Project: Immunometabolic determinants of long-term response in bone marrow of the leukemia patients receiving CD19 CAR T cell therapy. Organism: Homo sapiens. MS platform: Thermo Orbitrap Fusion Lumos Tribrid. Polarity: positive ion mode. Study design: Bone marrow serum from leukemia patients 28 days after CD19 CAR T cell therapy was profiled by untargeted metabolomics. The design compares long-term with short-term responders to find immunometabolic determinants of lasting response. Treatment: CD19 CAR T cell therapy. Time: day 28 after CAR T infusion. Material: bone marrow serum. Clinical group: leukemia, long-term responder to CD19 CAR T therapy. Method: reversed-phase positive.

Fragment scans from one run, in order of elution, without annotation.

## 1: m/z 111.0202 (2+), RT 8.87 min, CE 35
* MZ:42.0337; rel_int:28
* MZ:43.0177; rel_int:7
* MZ:58.9324; rel_int:4
* MZ:75.9351; rel_int:13
* MZ:79.4975; rel_int:4
* MZ:88.5028; rel_int:100
* MZ:93.9456; rel_int:5
* MZ:97.0092; rel_int:6
* MZ:97.5081; rel_int:44
* MZ:100.0108; rel_int:70
* MZ:115.9637; rel_int:5
* MZ:116.9615; rel_int:62
* MZ:134.9720; rel_int:29
* MZ:157.9880; rel_int:11

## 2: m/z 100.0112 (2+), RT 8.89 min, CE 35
* MZ:43.0177; rel_int:100
* MZ:44.0130; rel_int:54
* MZ:44.0211; rel_int:26
* MZ:44.0494; rel_int:27
* MZ:55.0176; rel_int:45
* MZ:55.0540; rel_int:83
* MZ:56.0492; rel_int:46
* MZ:58.0284; rel_int:69
* MZ:68.9944; rel_int:33
* MZ:69.0333; rel_int:24
* MZ:72.0441; rel_int:53
* MZ:72.0805; rel_int:39
* MZ:83.0124; rel_int:25
* MZ:178.2878; rel_int:26

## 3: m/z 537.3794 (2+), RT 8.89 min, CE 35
* MZ:87.0437; rel_int:10
* MZ:89.0593; rel_int:100
* MZ:101.0593; rel_int:15
* MZ:103.0749; rel_int:30
* MZ:104.1066; rel_int:11
* MZ:133.0854; rel_int:57
* MZ:147.1012; rel_int:28
* MZ:149.6086; rel_int:16
* MZ:149.6190; rel_int:17
* MZ:149.6289; rel_int:9
* MZ:177.1117; rel_int:11
* MZ:184.0729; rel_int:12
* MZ:191.1273; rel_int:14
* MZ:205.1429; rel_int:10

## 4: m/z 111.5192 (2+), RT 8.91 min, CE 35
* MZ:42.0337; rel_int:30
* MZ:43.0177; rel_int:4
* MZ:58.9324; rel_int:4
* MZ:75.9352; rel_int:14
* MZ:88.5030; rel_int:100
* MZ:89.0046; rel_int:4
* MZ:93.9458; rel_int:4
* MZ:97.0094; rel_int:4
* MZ:97.5083; rel_int:42
* MZ:100.0110; rel_int:70
* MZ:111.5190; rel_int:18
* MZ:116.9617; rel_int:61
* MZ:134.9723; rel_int:29
* MZ:157.9884; rel_int:11

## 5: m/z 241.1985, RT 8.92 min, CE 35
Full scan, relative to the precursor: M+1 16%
* MZ:43.0177; rel_int:3
* MZ:55.0540; rel_int:3
* MZ:59.0309; rel_int:2
* MZ:62.9894; rel_int:2
* MZ:67.0539; rel_int:2
* MZ:75.0258; rel_int:100
* MZ:81.0695; rel_int:3
* MZ:93.0363; rel_int:73
* MZ:95.0852; rel_int:2
* MZ:115.0569; rel_int:4
* MZ:116.0522; rel_int:7
* MZ:241.1977; rel_int:4

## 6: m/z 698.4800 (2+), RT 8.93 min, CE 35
* MZ:101.0593; rel_int:20
* MZ:103.0749; rel_int:32
* MZ:131.0698; rel_int:10
* MZ:133.0854; rel_int:100
* MZ:147.1010; rel_int:48
* MZ:177.1116; rel_int:22
* MZ:178.2876; rel_int:25
* MZ:184.0727; rel_int:16
* MZ:191.1273; rel_int:24
* MZ:205.1429; rel_int:11
* MZ:235.1538; rel_int:9
* MZ:249.1691; rel_int:9
* MZ:337.2214; rel_int:9
* MZ:698.4756; rel_int:23

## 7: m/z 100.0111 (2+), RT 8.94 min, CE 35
* MZ:42.0337; rel_int:30
* MZ:43.0177; rel_int:100
* MZ:44.0129; rel_int:62
* MZ:44.0494; rel_int:25
* MZ:55.0176; rel_int:36
* MZ:55.0540; rel_int:95
* MZ:56.0493; rel_int:33
* MZ:58.0285; rel_int:38
* MZ:58.0650; rel_int:23
* MZ:68.9943; rel_int:21
* MZ:72.0441; rel_int:28
* MZ:72.0804; rel_int:38
* MZ:83.0853; rel_int:17
* MZ:178.2859; rel_int:24

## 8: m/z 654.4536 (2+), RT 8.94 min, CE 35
* MZ:89.0593; rel_int:100
* MZ:101.0593; rel_int:17
* MZ:103.0749; rel_int:35
* MZ:133.0854; rel_int:85
* MZ:147.1011; rel_int:45
* MZ:161.1169; rel_int:8
* MZ:177.1116; rel_int:16
* MZ:178.2892; rel_int:42
* MZ:191.1273; rel_int:25
* MZ:205.1427; rel_int:17
* MZ:235.1532; rel_int:8
* MZ:249.1693; rel_int:11
* MZ:645.9407; rel_int:13
* MZ:654.4484; rel_int:16

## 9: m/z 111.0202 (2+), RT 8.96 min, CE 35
* MZ:42.0337; rel_int:30
* MZ:43.0177; rel_int:6
* MZ:58.9324; rel_int:4
* MZ:75.9351; rel_int:14
* MZ:79.4974; rel_int:4
* MZ:88.5028; rel_int:100
* MZ:93.9456; rel_int:3
* MZ:97.0092; rel_int:5
* MZ:97.5081; rel_int:45
* MZ:100.0108; rel_int:75
* MZ:115.9636; rel_int:4
* MZ:116.9615; rel_int:64
* MZ:134.9720; rel_int:35
* MZ:157.9880; rel_int:12

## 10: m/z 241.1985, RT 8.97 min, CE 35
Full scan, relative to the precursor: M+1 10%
* MZ:43.0177; rel_int:3
* MZ:55.0540; rel_int:3
* MZ:59.0309; rel_int:3
* MZ:75.0258; rel_int:100
* MZ:77.0415; rel_int:2
* MZ:81.0697; rel_int:2
* MZ:93.0363; rel_int:69
* MZ:115.0570; rel_int:4
* MZ:116.0523; rel_int:6
* MZ:241.1977; rel_int:3

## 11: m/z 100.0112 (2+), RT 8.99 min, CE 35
* MZ:42.0337; rel_int:21
* MZ:43.0177; rel_int:74
* MZ:44.0129; rel_int:43
* MZ:44.0494; rel_int:25
* MZ:55.0175; rel_int:34
* MZ:55.0540; rel_int:76
* MZ:56.0492; rel_int:36
* MZ:58.0285; rel_int:43
* MZ:69.0332; rel_int:21
* MZ:72.0440; rel_int:43
* MZ:72.0805; rel_int:32
* MZ:83.0124; rel_int:25
* MZ:83.0851; rel_int:21
* MZ:178.2894; rel_int:100

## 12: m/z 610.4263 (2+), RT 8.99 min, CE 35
* MZ:87.0436; rel_int:13
* MZ:89.0593; rel_int:100
* MZ:101.0593; rel_int:20
* MZ:103.0749; rel_int:31
* MZ:117.0542; rel_int:10
* MZ:131.0698; rel_int:9
* MZ:133.0854; rel_int:85
* MZ:147.1010; rel_int:54
* MZ:161.1166; rel_int:9
* MZ:177.1115; rel_int:21
* MZ:178.2891; rel_int:37
* MZ:191.1272; rel_int:21
* MZ:249.1689; rel_int:18
* MZ:355.0690; rel_int:10
